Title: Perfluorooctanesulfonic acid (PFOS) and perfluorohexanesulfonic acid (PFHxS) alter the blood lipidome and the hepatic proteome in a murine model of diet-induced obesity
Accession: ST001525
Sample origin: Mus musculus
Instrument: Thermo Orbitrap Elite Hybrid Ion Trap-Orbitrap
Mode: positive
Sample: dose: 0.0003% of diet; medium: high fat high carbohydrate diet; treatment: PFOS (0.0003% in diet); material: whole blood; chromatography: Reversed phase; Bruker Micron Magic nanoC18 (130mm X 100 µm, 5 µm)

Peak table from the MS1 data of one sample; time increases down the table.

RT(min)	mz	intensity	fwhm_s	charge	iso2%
40.42	355.489	1.4e3	39	-	-
40.42	355.597	1.2e3	38	-	-
40.42	354.677	1.1e3	18	-	-
40.42	487.323	1.0e3	10	-	-
40.42	477.282	9.9e2	16	-	-
40.42	911.236	8.3e2	51	-	-
40.42	355.522	7.8e2	18	-	-
40.42	1149.325	7.8e2	40	-	-
40.42	1221.346	7.2e2	43	-	-
40.42	927.268	7.1e2	47	-	-
40.50	595.380	2.8e3	23	1	-
40.50	433.256	1.4e3	16	-	-
40.50	459.329	1.2e3	19	-	-
40.50	354.785	1.1e3	73	-	-
40.50	487.153	9.5e2	22	-	-
40.55	551.354	3.1e3	22	1	-
40.55	415.303	1.8e3	13	-	-
40.55	354.662	1.3e3	109	-	-
40.55	354.577	7.4e2	40	-	-
40.55	355.634	7.1e2	81	-	-
40.59	507.328	4.4e3	18	1	-
40.59	354.619	1.3e3	55	-	-
40.59	355.341	1.2e3	64	-	-
40.59	355.615	9.1e2	40	-	-
40.63	419.277	5.3e3	17	1	-
40.63	463.302	4.5e3	19	1	-
40.63	360.067	2.7e3	37	-	-
40.63	375.250	2.5e3	15	-	-
40.63	354.763	1.3e3	37	-	-
40.63	649.123	9.8e2	60	-	-
40.63	354.478	7.2e2	40	-	-
40.69	425.215	2.3e3	9	-	-
40.69	354.749	1.3e3	15	-	-
40.69	694.441	7.5e2	14	-	-
40.72	354.668	1.7e3	91	-	-
40.72	355.507	1.6e3	39	-	-
40.72	465.127	7.3e2	14	-	-
40.72	712.146	7.1e2	37	-	-
40.74	374.102	3.2e3	148	-	-
40.74	354.647	1.7e3	29	-	-
40.74	354.796	1.1e3	37	-	-
40.74	354.770	1.1e3	62	-	-
40.74	360.323	8.0e2	38	-	-
40.74	736.575	7.6e2	31	-	-
40.74	354.500	7.1e2	20	-	-
40.78	355.330	1.7e3	20	3	-
40.78	355.416	1.3e3	72	-	-
40.78	355.495	1.1e3	68	-	-
40.78	355.645	8.3e2	26	-	-
40.80	594.157	9.5e3	82	1	-
40.80	354.670	1.7e3	65	-	-
40.80	354.653	1.6e3	9	-	-
40.80	354.791	1.5e3	25	-	-
40.80	354.596	1.1e3	34	-	-
40.83	354.622	1.6e3	38	-	-
40.83	638.145	1.4e3	104	-	-
40.83	391.109	7.2e2	40	-	-
40.83	575.104	7.0e2	15	-	-
40.85	355.548	1.1e3	12	-	-
40.85	355.395	9.7e2	25	-	-
40.85	354.571	8.7e2	30	-	-
40.85	354.512	8.6e2	42	-	-
40.85	361.067	8.4e2	42	-	-
40.88	355.346	1.8e3	20	-	-
40.88	355.533	1.6e3	23	-	-
40.88	354.639	1.5e3	10	-	-
40.90	354.711	1.8e3	15	-	-
40.90	355.433	1.6e3	7	1	-
40.90	354.722	1.4e3	40	-	-
40.90	355.539	1.4e3	54	-	-
40.90	354.786	1.4e3	37	-	-
40.90	354.717	1.3e3	14	-	-
40.90	354.600	1.3e3	10	-	-
40.90	355.358	1.1e3	42	-	-
40.90	355.348	1.1e3	36	-	-
40.90	354.549	8.5e2	40	-	-
40.90	354.580	7.4e2	31	-	-
40.92	383.141	8.0e3	7	1	-
40.92	355.602	1.1e3	18	-	-
40.92	355.544	1.0e3	52	-	-
40.92	597.152	9.6e2	52	-	-
40.95	354.691	1.4e3	9	-	-
40.95	355.587	1.2e3	95	-	-
40.95	354.544	1.1e3	15	-	-
40.95	354.518	9.1e2	47	-	-
40.97	355.594	1.1e3	7	-	-
41.00	389.112	3.1e3	56	-	-
41.00	354.764	1.3e3	17	-	-
41.00	354.737	1.2e3	6	-	-
41.00	385.293	7.7e2	12	-	-
41.02	353.268	2.2e3	20	-	-
41.02	355.421	1.3e3	12	-	-
41.05	596.154	2.3e3	82	-	-
41.05	355.474	1.6e3	137	-	-
41.05	355.627	7.8e2	26	-	-
41.10	354.583	1.4e3	42	-	-
41.10	355.583	1.1e3	12	-	-
41.10	361.031	8.0e2	32	-	-
41.17	463.130	7.9e3	16	1	21
41.17	354.610	1.7e3	50	-	-
41.17	355.493	9.8e2	19	-	-
41.17	355.575	9.2e2	44	-	-
41.22	354.748	1.5e3	37	-	-
41.22	354.704	1.3e3	35	-	-
41.22	355.498	1.3e3	91	-	-
41.22	354.544	7.0e2	16	-	-
41.29	417.040	5.5e3	33	-	-
41.29	355.469	1.6e3	41	-	-
41.29	355.427	1.5e3	35	-	-
41.33	354.641	1.6e3	68	-	-
41.33	354.765	1.2e3	35	-	-
41.33	354.732	1.2e3	72	-	-
41.33	355.406	1.2e3	21	1	-
41.33	354.686	1.2e3	16	-	-
41.33	399.326	9.8e2	51	-	-
41.33	355.610	9.1e2	37	-	-
41.43	703.213	2.7e3	53	-	-
41.43	1075.305	2.5e3	37	-	-
41.43	998.287	2.4e3	40	-	-
41.43	909.238	1.9e3	47	-	-
41.43	433.047	1.6e3	69	-	-
41.43	802.161	8.5e2	94	-	-
41.43	784.185	7.4e2	53	-	-
41.48	1147.325	2.9e3	36	1	-
41.48	1222.343	1.5e3	37	-	-
41.48	1220.344	1.4e3	51	-	-
41.48	354.597	1.2e3	40	-	-
41.48	626.037	1.1e3	187	-	-
41.48	1338.342	9.1e2	22	-	-
41.48	1192.303	9.1e2	64	-	-
41.48	1266.323	7.8e2	27	-	-
41.52	433.089	3.9e3	66	-	-
41.52	354.743	1.5e3	37	-	-
41.52	355.378	1.4e3	70	-	-
41.52	355.351	1.1e3	38	-	-
41.52	895.227	8.1e2	19	-	-
41.55	850.250	5.9e3	84	-	-
41.55	908.237	2.1e3	65	-	-
41.55	704.210	1.9e3	60	1	-
41.55	999.288	1.9e3	50	-	-
41.55	355.532	1.1e3	94	-	-
41.55	354.346	9.3e2	51	-	-
41.55	1295.363	9.2e2	47	1	82
41.59	367.992	1.2e4	80	-	-
41.59	667.175	9.1e3	31	1	35
41.59	651.144	7.3e3	65	1	29
41.59	595.135	7.2e3	18	1	28
41.59	702.212	6.3e3	31	-	-
41.59	1072.306	4.7e3	35	1	79
41.59	521.117	4.6e3	51	-	-
41.59	653.123	4.2e3	112	1	31
41.59	776.231	3.9e3	43	1	-
41.59	924.269	3.8e3	29	1	57
41.59	852.248	3.7e3	67	1	24
41.59	419.995	3.5e3	93	-	-
41.59	1335.344	3.5e3	74	-	-
41.59	611.167	3.4e3	20	-	-
41.59	725.162	3.3e3	50	1	35
41.59	1146.325	3.3e3	28	-	-
41.59	1022.239	2.7e3	170	1	53
41.59	1149.324	2.2e3	27	1	-
41.59	1000.287	2.1e3	32	1	-
41.59	369.989	2.1e3	46	-	-
41.59	875.199	2.0e3	45	1	-
41.59	1265.322	2.0e3	32	-	-
41.59	639.071	1.8e3	90	-	-
41.59	669.155	1.7e3	13	-	-
41.59	1221.345	1.7e3	47	-	-
41.59	910.236	1.6e3	63	1	-
41.59	1076.305	1.6e3	54	1	-
41.59	698.059	1.6e3	72	-	-
41.59	1223.344	1.4e3	36	1	-
41.59	834.219	1.3e3	50	-	-
41.59	354.653	1.3e3	118	-	-
41.59	537.149	1.3e3	34	-	-
41.59	1226.300	1.2e3	31	1	54
41.59	728.161	1.1e3	38	-	-
41.59	507.065	1.0e3	11	-	-
41.59	779.229	1.0e3	56	-	-
41.59	913.193	8.9e2	111	1	-
41.59	641.069	8.8e2	82	-	-
41.59	778.210	8.7e2	39	-	-
41.59	1225.299	8.3e2	20	-	-
41.59	859.203	8.2e2	30	-	-
41.59	508.084	7.9e2	29	-	-
41.59	780.209	7.3e2	15	-	-
41.59	1173.254	7.1e2	23	-	-
41.59	779.210	7.0e2	24	-	-
41.67	355.444	1.6e3	36	-	-
41.67	355.374	9.0e2	42	-	-
41.67	427.924	8.2e2	17	-	-
41.69	525.179	9.7e3	13	1	-
41.69	473.344	2.0e3	11	-	-
41.69	385.293	1.8e3	18	-	-
41.69	355.518	1.6e3	75	-	-
41.69	460.987	1.3e3	94	-	-
41.69	355.556	1.1e3	74	-	-
41.69	355.612	1.0e3	23	-	-
41.69	354.575	7.8e2	16	-	-
41.69	355.628	7.5e2	20	-	-
41.69	553.016	7.3e2	120	-	-
41.74	581.241	1.1e4	13	1	-
41.74	713.090	1.3e3	79	1	-
41.74	729.140	8.3e2	88	-	-
41.74	355.577	8.1e2	37	-	-
41.74	798.216	7.3e2	20	-	-
41.77	354.337	1.1e3	82	-	-
41.77	771.078	7.8e2	81	-	-
41.77	517.050	7.6e2	82	-	-
41.80	505.086	7.7e3	81	1	26
41.80	579.104	6.2e3	91	-	-
41.80	639.627	5.8e3	64	-	-
41.80	369.086	5.5e3	86	1	-
41.80	374.080	3.2e3	388	-	-
41.80	375.102	1.8e3	101	-	-
41.80	354.543	1.7e3	25	-	-
41.80	595.583	1.6e3	29	-	-
41.80	355.458	1.6e3	76	-	-
41.80	355.538	1.5e3	28	-	-
41.80	354.645	1.4e3	50	-	-
41.80	355.356	1.4e3	138	-	-
41.80	355.602	1.3e3	31	-	-
41.80	355.501	1.3e3	20	-	-
41.80	355.463	1.3e3	41	-	-
41.80	414.064	9.5e2	74	-	-
41.80	354.520	8.2e2	10	-	-
41.80	549.058	7.8e2	71	-	-
41.80	411.096	7.3e2	18	-	-
41.80	582.102	7.2e2	58	-	-
41.83	354.659	1.3e3	47	-	-
41.83	355.485	1.2e3	37	-	-
41.83	354.588	1.2e3	80	-	-
41.88	427.074	8.0e2	51	-	-
41.93	359.068	1.1e4	254	-	-
41.93	368.992	2.5e3	78	-	-
41.93	625.037	2.4e3	197	-	-
41.93	366.373	2.4e3	79	-	-
41.93	355.512	2.0e3	42	-	-
41.93	355.439	2.0e3	57	-	-
41.93	354.698	1.9e3	57	-	-
41.93	354.625	1.8e3	45	-	-
41.93	354.338	1.5e3	43	-	-
41.93	411.173	1.4e3	48	-	-
41.93	399.309	1.3e3	24	-	-
41.93	370.355	1.1e3	102	-	-
41.93	355.563	1.1e3	34	-	-
41.93	596.586	9.8e2	23	-	-
41.93	383.044	9.4e2	67	-	-
41.93	384.987	9.1e2	73	-	-
41.93	457.349	9.0e2	18	-	-
41.93	567.050	8.7e2	72	-	-
41.93	685.004	8.2e2	22	-	-
41.93	473.024	8.0e2	24	-	-
41.93	501.376	8.0e2	29	-	-
41.93	411.133	7.9e2	94	-	-
41.93	790.537	7.7e2	17	-	-
41.93	476.039	7.5e2	24	-	-
41.99	385.235	2.5e3	47	1	-
41.99	354.798	1.4e3	42	-	-
41.99	355.371	1.3e3	33	-	-
41.99	354.773	1.2e3	67	-	-
41.99	355.639	8.3e2	62	-	-
42.07	354.816	1.1e3	17	-	-
42.07	384.951	7.9e2	92	-	-
42.12	355.449	1.3e3	50	-	-
42.12	355.611	9.2e2	64	-	-
42.12	404.944	8.7e2	46	-	-
42.12	442.011	7.9e2	48	-	-
42.12	354.535	7.8e2	22	-	-
42.12	355.592	7.7e2	20	-	-
42.12	785.129	7.3e2	40	-	-
42.12	803.179	7.0e2	24	-	-
42.16	1021.238	2.7e3	72	-	-
42.16	355.366	1.6e3	31	-	-
42.16	355.491	1.5e3	75	-	-
42.16	355.384	1.2e3	74	-	-
42.16	469.117	9.2e2	21	-	-
42.16	355.621	8.3e2	50	-	-
42.21	425.288	1.2e4	10	1	-
42.21	458.971	8.1e2	51	-	-
42.25	640.631	2.9e3	73	-	-
42.25	355.344	1.4e3	83	3	-
42.25	354.751	1.0e3	60	-	-
42.25	354.476	7.3e2	43	-	-
42.29	529.138	1.2e3	24	-	-
42.29	355.595	8.9e2	105	-	-
42.29	713.109	7.9e2	83	-	-
42.36	354.609	1.6e3	11	-	-
42.36	354.593	1.1e3	46	-	-
42.36	355.607	1.1e3	54	-	-
42.36	785.145	8.7e2	44	-	-
42.40	374.102	3.4e3	16	-	-
42.40	354.633	1.7e3	45	-	-
42.40	354.684	1.0e3	29	-	-
42.42	354.663	1.7e3	11	-	-
42.42	354.712	1.5e3	59	-	-
42.42	419.038	1.3e3	11	-	-
42.42	355.427	1.2e3	55	-	-
42.42	355.513	1.2e3	25	-	-
42.42	355.352	1.0e3	14	-	-
42.42	355.559	9.5e2	16	-	-
42.42	355.712	7.2e2	20	-	-
42.47	433.089	3.9e3	35	-	-
42.47	354.192	3.1e3	27	-	-
42.47	355.334	2.0e3	47	3	-
42.47	361.060	1.8e3	315	-	-
42.47	354.719	1.3e3	57	-	-
42.47	354.196	1.2e3	4	-	-
42.47	355.390	1.1e3	19	3	-
42.47	354.558	9.4e2	174	-	-
42.47	1338.342	9.1e2	14	-	-
42.47	531.101	8.6e2	75	-	-
42.47	383.044	8.6e2	12	-	-
42.47	427.922	8.5e2	20	-	-
42.47	581.121	8.3e2	12	-	-
42.47	914.194	7.8e2	40	-	-
42.47	356.335	7.3e2	25	-	-
42.50	355.522	2.4e3	7	-	-
42.50	355.598	2.4e3	7	-	-
42.50	354.675	2.2e3	19	-	-
42.50	354.803	1.9e3	47	-	-
42.50	355.539	1.6e3	77	-	-
42.50	354.679	1.5e3	46	-	-
42.50	354.597	1.4e3	28	-	-
42.50	402.021	1.3e3	63	-	-
42.50	355.409	1.2e3	124	-	-
42.50	354.537	1.0e3	40	-	-
42.50	376.094	8.5e2	57	-	-
42.50	354.569	8.3e2	85	-	-
42.50	354.524	7.8e2	10	-	-
42.52	354.628	1.7e3	54	1	-
42.52	355.431	1.6e3	56	-	-
42.52	355.628	1.2e3	12	-	-
42.52	355.706	8.3e2	22	-	-
42.54	355.418	1.4e3	77	-	-
42.54	355.730	7.2e2	32	-	-
42.57	354.668	1.8e3	14	-	-
42.57	354.727	1.6e3	33	-	-
42.57	355.667	9.0e2	57	-	-
42.59	375.095	6.5e3	173	-	-
42.59	355.503	1.7e3	27	-	-
42.59	355.400	1.4e3	47	-	-
42.59	354.760	1.2e3	52	-	-
42.59	355.384	1.1e3	12	-	-
42.59	354.750	1.1e3	43	-	-
42.59	354.635	1.0e3	22	-	-
42.59	352.959	7.9e2	77	-	-
42.65	355.601	2.0e3	17	-	-
42.65	355.337	1.9e3	26	-	-
42.65	355.508	1.6e3	49	-	-
42.65	355.469	1.5e3	29	3	-
42.65	355.561	1.2e3	33	-	-
42.65	354.793	1.2e3	45	-	-
42.65	355.617	1.0e3	22	-	-
42.65	508.102	8.6e2	41	-	-
42.65	355.676	8.3e2	20	-	-
42.65	354.529	8.1e2	29	-	-
42.70	354.807	2.5e3	69	-	-
42.70	434.087	1.9e3	18	-	-
42.76	369.352	3.8e3	24	-	-
42.76	383.102	1.7e3	147	-	-
42.76	354.696	1.6e3	27	-	-
42.76	769.151	1.2e3	26	-	-
42.76	762.591	9.6e2	80	-	-
42.76	355.696	8.0e2	26	-	-
42.76	927.268	7.2e2	38	-	-
42.84	639.627	8.5e3	24	1	-
42.84	765.155	8.1e3	22	1	48
42.84	799.181	6.4e3	57	1	-
42.84	802.180	1.8e3	53	1	-
42.84	859.203	1.6e3	43	-	-
42.84	491.034	1.6e3	104	-	-
42.84	575.411	9.8e2	21	-	-
42.84	562.144	8.0e2	28	-	-
42.84	421.993	7.8e2	36	-	-
42.84	582.102	7.8e2	104	-	-
42.84	581.122	7.7e2	64	-	-
42.84	811.603	7.2e2	29	-	-
42.91	819.210	6.0e3	129	1	15
42.91	536.966	2.0e3	165	1	-
42.91	402.988	1.8e3	64	-	-
42.91	531.386	1.2e3	19	-	-
42.91	487.360	1.1e3	115	-	-
42.91	679.155	9.4e2	63	-	-
42.91	428.739	8.4e2	60	-	-
42.91	404.944	8.3e2	78	-	-
42.91	617.118	7.2e2	16	-	-
42.96	609.987	1.4e3	74	-	-
42.96	355.570	1.2e3	82	-	-
42.96	1300.319	8.0e2	19	-	-
43.00	354.700	2.1e3	22	-	-
43.00	355.438	1.5e3	37	-	-
43.00	355.806	1.1e3	32	-	-
43.02	354.785	1.2e3	74	-	-
43.02	354.611	1.2e3	13	-	-
43.05	374.103	2.0e3	23	-	-
43.05	355.547	1.8e3	26	-	-
43.05	354.691	1.5e3	142	-	-
43.05	355.578	1.3e3	41	-	-
43.05	354.715	1.1e3	42	-	-
